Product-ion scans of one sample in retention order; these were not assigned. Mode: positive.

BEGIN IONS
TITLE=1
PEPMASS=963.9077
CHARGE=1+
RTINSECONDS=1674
100.113 31
117.139 3
364.357 22
381.383 100
645.629 73
662.542 8
663.542 7
END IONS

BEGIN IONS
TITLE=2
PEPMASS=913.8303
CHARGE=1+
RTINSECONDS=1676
613.564 39
629.558 65
783.610 15
913.830 100
END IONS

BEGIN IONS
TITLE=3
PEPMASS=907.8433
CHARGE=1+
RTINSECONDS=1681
226.951 3
307.311 37
308.295 100
325.321 41
589.566 31
END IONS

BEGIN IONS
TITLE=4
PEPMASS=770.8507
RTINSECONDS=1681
90.977 22
95.086 5
158.964 33
226.951 100
362.927 11
516.409 5
END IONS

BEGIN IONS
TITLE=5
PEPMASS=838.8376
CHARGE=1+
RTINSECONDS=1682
90.977 14
158.964 23
226.951 100
294.940 3
362.927 19
430.913 7
END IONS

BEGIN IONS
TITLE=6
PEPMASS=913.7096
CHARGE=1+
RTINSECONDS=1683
81.071 3
225.110 4
226.952 4
253.068 3
487.377 16
515.373 13
531.364 8
559.397 4
597.486 10
613.563 62
629.558 100
669.507 13
697.535 5
711.552 4
739.586 8
783.608 54
799.604 5
867.700 4
END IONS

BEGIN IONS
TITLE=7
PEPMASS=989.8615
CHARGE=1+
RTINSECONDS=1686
235.129 2
689.595 44
705.591 61
911.776 2
989.859 100
END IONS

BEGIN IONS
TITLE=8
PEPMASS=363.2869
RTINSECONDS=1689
90.977 100
158.964 43
226.952 5
363.287 45
END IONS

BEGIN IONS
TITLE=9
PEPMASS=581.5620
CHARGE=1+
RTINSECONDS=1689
281.294 25
282.279 94
299.305 25
307.310 28
308.295 100
325.321 29
563.552 10
END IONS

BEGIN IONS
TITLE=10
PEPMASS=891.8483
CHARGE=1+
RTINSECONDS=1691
307.311 42
308.295 100
309.326 6
310.310 32
325.322 37
327.336 10
589.571 16
591.579 12
END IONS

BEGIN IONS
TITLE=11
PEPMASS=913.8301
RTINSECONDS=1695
81.071 2
226.951 2
487.377 3
515.373 2
597.489 2
613.563 31
629.560 61
669.505 5
783.613 8
799.607 3
913.831 100
END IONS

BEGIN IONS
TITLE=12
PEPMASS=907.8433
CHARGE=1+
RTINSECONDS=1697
307.311 42
308.295 100
325.321 41
589.567 31
END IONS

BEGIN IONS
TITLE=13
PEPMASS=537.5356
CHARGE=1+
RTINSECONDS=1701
129.988 7
281.295 24
282.279 100
299.305 19
END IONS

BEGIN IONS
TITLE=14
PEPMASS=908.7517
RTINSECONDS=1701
81.071 8
95.086 5
307.310 43
308.292 100
309.298 58
325.321 44
326.325 25
575.502 5
589.564 13
590.568 32
END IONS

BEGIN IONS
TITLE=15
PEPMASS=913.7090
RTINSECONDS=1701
181.047 4
216.922 3
226.951 4
461.289 4
487.375 6
515.370 5
531.380 3
575.506 4
597.489 3
613.564 68
629.470 5
629.559 100
666.337 4
669.503 9
711.556 4
739.586 5
783.612 24
799.602 5
END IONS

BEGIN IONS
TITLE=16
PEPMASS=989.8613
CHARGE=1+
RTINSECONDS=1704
396.035 2
441.240 2
463.912 2
689.596 41
700.917 2
705.591 50
881.735 2
989.860 100
END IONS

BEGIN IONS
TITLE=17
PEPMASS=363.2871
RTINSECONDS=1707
90.977 100
158.964 41
226.952 5
363.287 43
END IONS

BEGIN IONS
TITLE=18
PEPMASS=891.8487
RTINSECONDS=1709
307.311 35
308.295 100
309.326 10
310.310 28
325.321 35
327.337 10
589.568 14
591.585 9
END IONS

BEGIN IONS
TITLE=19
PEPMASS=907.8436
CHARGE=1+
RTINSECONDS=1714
307.311 43
308.295 100
325.321 41
589.566 30
END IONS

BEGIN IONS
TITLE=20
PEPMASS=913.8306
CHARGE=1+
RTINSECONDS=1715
90.977 2
92.112 2
415.948 2
487.375 5
515.383 1
613.563 29
613.657 2
629.559 47
669.505 3
783.607 8
913.830 100
END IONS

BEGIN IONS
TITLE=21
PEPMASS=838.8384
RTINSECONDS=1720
90.977 16
158.964 26
226.951 100
294.939 6
362.926 22
430.915 7
551.503 3
END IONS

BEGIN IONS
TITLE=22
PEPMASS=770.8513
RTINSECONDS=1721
90.977 24
158.964 32
226.952 100
294.938 4
362.925 10
END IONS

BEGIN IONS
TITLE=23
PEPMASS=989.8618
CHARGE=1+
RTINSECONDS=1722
226.953 2
395.947 2
458.324 2
517.654 2
544.023 2
643.434 2
689.593 37
705.591 56
895.828 2
989.861 100
END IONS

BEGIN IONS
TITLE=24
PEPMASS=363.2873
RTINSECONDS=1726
90.977 100
158.964 42
226.952 5
363.287 47
END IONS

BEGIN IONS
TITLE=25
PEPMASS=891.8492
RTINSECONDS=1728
307.311 41
308.295 100
309.325 10
310.310 32
325.322 41
327.337 12
589.569 15
591.579 10
END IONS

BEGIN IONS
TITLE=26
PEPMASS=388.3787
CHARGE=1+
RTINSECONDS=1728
89.060 100
116.968 85
133.086 62
152.989 6
177.112 16
195.036 59
253.938 3
371.229 4
END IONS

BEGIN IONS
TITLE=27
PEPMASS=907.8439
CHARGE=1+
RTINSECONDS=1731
307.311 43
308.295 100
325.321 40
589.567 29
END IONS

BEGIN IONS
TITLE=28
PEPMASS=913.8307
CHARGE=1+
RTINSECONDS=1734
90.977 2
226.951 2
613.563 32
629.558 51
913.831 100
END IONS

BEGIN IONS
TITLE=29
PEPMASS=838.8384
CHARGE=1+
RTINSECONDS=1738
90.977 16
158.964 28
226.951 100
294.940 6
362.926 22
END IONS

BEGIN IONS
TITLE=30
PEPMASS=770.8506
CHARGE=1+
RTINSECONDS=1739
90.977 22
158.964 40
226.951 100
362.926 11
END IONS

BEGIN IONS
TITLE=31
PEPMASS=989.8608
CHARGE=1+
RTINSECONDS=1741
90.977 1
382.154 2
393.737 1
571.344 2
689.596 40
705.590 46
864.551 2
989.861 100
END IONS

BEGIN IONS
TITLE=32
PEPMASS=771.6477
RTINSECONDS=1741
90.977 13
92.111 5
97.102 3
158.964 16
182.909 3
226.951 39
232.745 3
305.205 3
354.740 3
495.442 5
517.423 4
521.449 4
543.439 5
549.483 6
771.645 100
END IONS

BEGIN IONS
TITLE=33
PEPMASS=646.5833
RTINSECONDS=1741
94.971 8
119.980 10
239.000 100
264.133 11
280.727 10
306.985 48
385.178 9
395.686 9
END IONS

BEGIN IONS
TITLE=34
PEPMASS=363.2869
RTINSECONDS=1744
90.977 100
158.964 44
226.952 5
363.287 38
END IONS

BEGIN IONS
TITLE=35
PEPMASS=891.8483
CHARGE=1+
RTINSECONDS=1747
307.311 39
308.295 100
309.327 12
310.310 35
325.321 41
327.338 11
547.470 5
569.452 6
589.570 11
591.583 12
823.680 30
END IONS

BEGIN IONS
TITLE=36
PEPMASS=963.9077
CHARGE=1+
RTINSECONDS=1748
100.112 37
364.358 26
381.384 100
645.629 87
662.546 6
663.544 9
END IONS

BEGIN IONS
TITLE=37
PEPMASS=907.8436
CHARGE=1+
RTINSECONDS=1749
307.311 48
308.295 100
325.321 42
589.566 30
END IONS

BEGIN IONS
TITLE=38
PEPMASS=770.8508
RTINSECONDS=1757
90.977 24
158.964 31
226.951 100
362.927 11
495.439 5
517.420 5
521.456 5
543.441 4
END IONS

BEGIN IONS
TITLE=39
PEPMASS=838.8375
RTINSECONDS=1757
90.977 15
158.964 24
226.951 100
294.939 6
362.926 19
430.914 9
END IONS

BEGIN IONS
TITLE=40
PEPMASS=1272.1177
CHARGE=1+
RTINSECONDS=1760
468.550 3
529.113 3
689.596 89
971.842 13
1085.959 3
1192.463 3
1272.117 100
END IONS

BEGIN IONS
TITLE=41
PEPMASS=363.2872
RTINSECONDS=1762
90.977 100
158.964 45
321.240 3
363.287 37
END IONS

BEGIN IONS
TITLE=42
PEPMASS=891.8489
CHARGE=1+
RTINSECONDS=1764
307.311 37
308.294 100
309.326 10
310.310 30
325.321 41
327.336 13
589.567 18
591.580 11
823.677 13
END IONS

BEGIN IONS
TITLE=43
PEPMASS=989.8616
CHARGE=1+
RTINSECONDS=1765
116.949 2
163.107 2
207.755 2
443.254 2
689.595 49
705.587 45
872.986 2
892.487 2
989.862 100
END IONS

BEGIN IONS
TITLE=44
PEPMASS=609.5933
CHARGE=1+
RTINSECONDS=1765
307.311 28
308.295 98
309.326 28
310.310 100
325.321 28
327.337 28
591.582 8
END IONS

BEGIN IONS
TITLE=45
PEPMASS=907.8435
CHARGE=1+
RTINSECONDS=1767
307.311 40
308.295 100
325.321 43
589.567 31
END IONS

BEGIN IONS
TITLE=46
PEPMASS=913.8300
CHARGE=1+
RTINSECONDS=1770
92.105 6
94.997 1
226.953 3
418.825 2
527.264 1
575.639 2
613.564 29
629.558 47
629.651 2
741.136 1
800.717 2
877.574 2
913.835 100
END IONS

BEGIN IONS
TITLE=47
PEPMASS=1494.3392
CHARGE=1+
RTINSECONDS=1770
217.748 3
306.842 3
319.103 4
629.559 75
766.817 4
899.616 4
911.810 16
940.225 4
970.584 4
1494.333 100
END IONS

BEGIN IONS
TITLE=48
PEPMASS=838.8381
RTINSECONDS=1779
90.977 15
158.964 25
226.952 100
294.938 6
362.926 23
430.914 6
548.473 5
562.491 6
584.473 9
END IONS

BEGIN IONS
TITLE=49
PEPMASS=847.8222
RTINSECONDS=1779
158.964 3
281.296 5
282.279 51
299.306 21
307.310 35
308.295 100
309.326 13
310.311 50
325.321 33
327.336 13
563.552 13
591.584 9
END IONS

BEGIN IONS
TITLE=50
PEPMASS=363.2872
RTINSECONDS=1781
90.977 100
158.964 42
226.951 4
321.241 3
363.287 38
END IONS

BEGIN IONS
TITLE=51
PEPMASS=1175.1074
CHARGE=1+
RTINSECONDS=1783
239.054 3
257.738 3
307.311 44
308.293 99
309.295 29
309.330 34
310.309 100
311.313 46
325.320 29
326.324 17
327.337 37
328.340 5
591.585 33
592.587 26
720.343 4
723.200 4
848.201 4
END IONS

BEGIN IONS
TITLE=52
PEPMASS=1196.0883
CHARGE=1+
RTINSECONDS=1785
142.141 4
592.235 5
613.564 98
614.568 100
896.824 29
END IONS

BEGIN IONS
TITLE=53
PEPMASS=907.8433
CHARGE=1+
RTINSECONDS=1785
307.311 41
308.295 100
325.321 40
589.567 28
END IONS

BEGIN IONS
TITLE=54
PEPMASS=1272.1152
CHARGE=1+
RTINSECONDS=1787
687.579 69
687.692 3
971.845 17
987.846 20
1272.117 100
END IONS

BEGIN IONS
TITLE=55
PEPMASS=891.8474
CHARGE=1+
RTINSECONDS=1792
307.311 37
308.294 100
309.327 11
310.311 32
325.321 37
327.337 10
589.565 15
591.583 10
END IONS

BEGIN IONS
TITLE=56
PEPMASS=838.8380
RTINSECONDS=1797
90.977 15
158.964 23
226.951 100
294.938 5
362.926 20
430.913 5
584.469 6
END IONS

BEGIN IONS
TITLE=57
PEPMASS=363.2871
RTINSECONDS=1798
90.977 100
158.964 41
226.951 5
363.287 38
END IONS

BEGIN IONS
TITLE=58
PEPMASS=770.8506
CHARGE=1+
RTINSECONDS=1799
90.977 20
158.964 28
226.951 100
294.939 4
362.926 10
END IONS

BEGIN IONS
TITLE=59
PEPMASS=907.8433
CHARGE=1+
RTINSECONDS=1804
226.950 3
307.311 47
308.295 100
325.321 43
589.567 29
END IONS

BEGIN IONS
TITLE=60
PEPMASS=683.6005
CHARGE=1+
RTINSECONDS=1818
89.006 54
105.070 6
115.022 34
131.086 4
143.016 100
161.027 5
355.299 3
381.383 4
382.385 7
383.391 4
384.326 22
647.636 8
END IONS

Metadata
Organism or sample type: Homo sapiens
Acquired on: Exactive (Thermo Scientific)
Preparation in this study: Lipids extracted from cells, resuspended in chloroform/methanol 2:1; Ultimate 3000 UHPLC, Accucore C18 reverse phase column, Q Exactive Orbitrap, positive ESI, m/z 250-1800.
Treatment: palmitate
Material: hepatoma cells
Strain: HepG2
Extract: chloroform/methanol
Title: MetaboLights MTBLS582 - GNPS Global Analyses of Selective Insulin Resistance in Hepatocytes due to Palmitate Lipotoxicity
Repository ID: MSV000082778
